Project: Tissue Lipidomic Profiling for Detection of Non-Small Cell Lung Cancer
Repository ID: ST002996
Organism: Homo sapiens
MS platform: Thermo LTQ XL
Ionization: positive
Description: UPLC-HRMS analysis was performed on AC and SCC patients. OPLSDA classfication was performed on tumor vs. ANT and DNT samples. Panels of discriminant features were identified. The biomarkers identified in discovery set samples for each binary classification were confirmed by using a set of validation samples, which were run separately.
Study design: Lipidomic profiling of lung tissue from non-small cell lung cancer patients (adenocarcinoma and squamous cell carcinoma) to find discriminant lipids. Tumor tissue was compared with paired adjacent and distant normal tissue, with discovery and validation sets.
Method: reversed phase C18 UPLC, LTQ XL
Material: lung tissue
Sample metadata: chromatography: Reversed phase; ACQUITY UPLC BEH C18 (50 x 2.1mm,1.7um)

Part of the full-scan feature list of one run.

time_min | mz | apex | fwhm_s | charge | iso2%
0.65 | 175.1196 | 1.6e5 | 19 | 1 | -
0.65 | 150.0587 | 1.1e5 | 9 | - | -
0.69 | 453.1695 | 5.0e6 | 14 | 1 | 3
0.69 | 518.3133 | 3.8e6 | 11 | 1 | 2
0.69 | 132.1022 | 2.0e6 | 13 | 1 | -
0.69 | 425.1382 | 1.8e6 | 11 | 1 | 2
0.69 | 188.1767 | 1.2e6 | 20 | 1 | -
0.69 | 404.2086 | 7.5e5 | 11 | 1 | -
0.69 | 490.2815 | 5.6e5 | 7 | 1 | -
0.69 | 839.3442 | 5.3e5 | 8 | - | -
0.69 | 437.1948 | 4.0e5 | 8 | 1 | -
0.69 | 112.0869 | 3.5e5 | 11 | - | -
0.69 | 148.0608 | 3.5e5 | 23 | - | -
0.69 | 551.2765 | 1.8e5 | 11 | 1 | -
0.69 | 246.2439 | 1.1e5 | 11 | - | -
0.73 | 274.2756 | 9.2e6 | 12 | 1 | 1
0.73 | 104.1070 | 6.9e6 | 12 | 1 | -
0.73 | 432.2402 | 2.8e6 | 12 | 1 | 1
0.73 | 318.3017 | 1.6e6 | 12 | 1 | -
0.73 | 867.3769 | 1.2e6 | 12 | 1 | -
0.73 | 415.2133 | 4.7e5 | 12 | 1 | -
0.73 | 362.3278 | 4.2e5 | 12 | 1 | -
0.73 | 526.2923 | 2.3e5 | 12 | 1 | -
0.73 | 147.1132 | 1.1e5 | 30 | - | -
0.79 | 288.2911 | 8.7e5 | 14 | 1 | -
0.79 | 230.2490 | 3.3e5 | 14 | 1 | -
0.85 | 302.3068 | 1.5e6 | 11 | 1 | -
0.85 | 346.3332 | 5.0e5 | 11 | - | -
0.85 | 272.2602 | 2.7e5 | 15 | - | -
0.85 | 620.4388 | 1.4e5 | 11 | - | -
0.85 | 304.2858 | 1.2e5 | 11 | - | -
0.92 | 316.3226 | 1.0e6 | 15 | 1 | -
0.92 | 296.2602 | 7.4e5 | 15 | 1 | -
0.92 | 334.2159 | 4.4e5 | 15 | 1 | -
0.92 | 336.2315 | 4.2e5 | 15 | 1 | -
0.92 | 400.3077 | 2.5e5 | 11 | - | -
0.92 | 280.2650 | 2.4e5 | 15 | - | -
0.92 | 318.2419 | 1.6e5 | 15 | - | -
0.92 | 279.1606 | 1.3e5 | 15 | - | -
0.98 | 520.3420 | 1.3e6 | 11 | 1 | -
0.98 | 298.2759 | 7.5e5 | 15 | 1 | -
0.98 | 502.2949 | 2.4e5 | 11 | 1 | -
0.98 | 320.2574 | 2.1e5 | 19 | 1 | -
0.98 | 284.2964 | 2.0e5 | 15 | 1 | -
0.98 | 424.3438 | 1.9e5 | 11 | - | -
0.98 | 398.3282 | 1.5e5 | 15 | - | -
0.98 | 332.3173 | 1.1e5 | 15 | - | -
1.04 | 300.2913 | 3.1e6 | 15 | 1 | 1
1.04 | 550.4484 | 4.5e5 | 11 | 1 | -
1.04 | 374.3648 | 3.2e5 | 11 | - | -
1.04 | 400.3788 | 1.6e5 | 11 | - | -
1.10 | 400.3441 | 2.7e6 | 15 | - | -
1.10 | 426.3595 | 1.0e6 | 11 | 1 | -
1.10 | 356.3539 | 5.9e5 | 11 | - | -
1.10 | 336.3272 | 1.1e5 | 11 | - | -
1.17 | 496.3416 | 1.4e7 | 15 | 1 | 4
1.17 | 522.3568 | 1.3e6 | 15 | 1 | 2
1.17 | 518.3229 | 4.1e5 | 15 | 1 | -
1.17 | 534.2967 | 3.2e5 | 15 | - | -
1.17 | 352.3224 | 2.6e5 | 15 | 1 | -
1.17 | 286.3117 | 1.5e5 | 15 | 1 | -
1.17 | 452.3746 | 1.4e5 | 11 | 1 | -
1.17 | 534.4523 | 1.0e5 | 11 | - | -
1.23 | 454.2948 | 1.2e6 | 15 | 1 | -
1.29 | 480.3109 | 5.6e5 | 15 | 1 | -
1.36 | 280.2650 | 2.0e6 | 15 | 1 | -
1.36 | 559.5219 | 1.5e6 | 15 | 1 | 5
1.36 | 618.3642 | 5.1e5 | 11 | 1 | 2
1.36 | 601.3375 | 4.7e5 | 11 | 1 | -
1.36 | 297.2915 | 3.6e5 | 15 | 1 | -
1.36 | 326.3796 | 3.5e5 | 11 | - | -
1.36 | 480.3460 | 2.3e5 | 11 | 1 | -
1.42 | 438.2998 | 1.1e6 | 15 | 1 | -
1.42 | 482.3622 | 5.8e5 | 15 | 1 | -
1.42 | 583.3261 | 3.0e5 | 15 | 1 | -
1.42 | 510.3570 | 2.6e5 | 11 | 1 | -
1.42 | 508.3780 | 2.6e5 | 11 | 1 | -
1.48 | 428.3757 | 2.8e6 | 15 | 1 | 3
1.48 | 300.2914 | 1.6e6 | 15 | 1 | -
1.48 | 454.3911 | 3.8e5 | 15 | 1 | -
1.48 | 354.3385 | 3.8e5 | 15 | 1 | -
1.48 | 526.3160 | 3.7e5 | 19 | 1 | -
1.48 | 464.3155 | 2.7e5 | 15 | 1 | -
1.55 | 256.2650 | 7.2e5 | 11 | 1 | -
1.55 | 326.3069 | 4.4e5 | 15 | 1 | -
1.55 | 480.4064 | 2.3e5 | 11 | 1 | -
1.67 | 524.3732 | 9.1e6 | 15 | 1 | 5
1.67 | 563.5534 | 6.7e6 | 19 | 1 | 7
1.67 | 282.2807 | 4.4e6 | 19 | 1 | 1
1.67 | 1047.7415 | 1.3e6 | 11 | 1 | 10
1.67 | 299.3071 | 6.2e5 | 19 | 1 | -
1.67 | 304.2624 | 2.9e5 | 19 | 1 | -
1.67 | 228.1970 | 2.6e5 | 23 | - | -
1.73 | 344.2633 | 5.9e5 | 15 | 1 | -
1.73 | 1005.6930 | 4.2e5 | 15 | 1 | -
1.80 | 482.3261 | 4.5e6 | 15 | 1 | 3
1.80 | 963.6471 | 7.0e5 | 11 | 1 | -
1.80 | 244.1920 | 1.7e5 | 19 | 1 | -
1.80 | 408.3099 | 1.7e5 | 23 | 1 | -
1.80 | 370.2788 | 1.1e5 | 15 | 1 | -
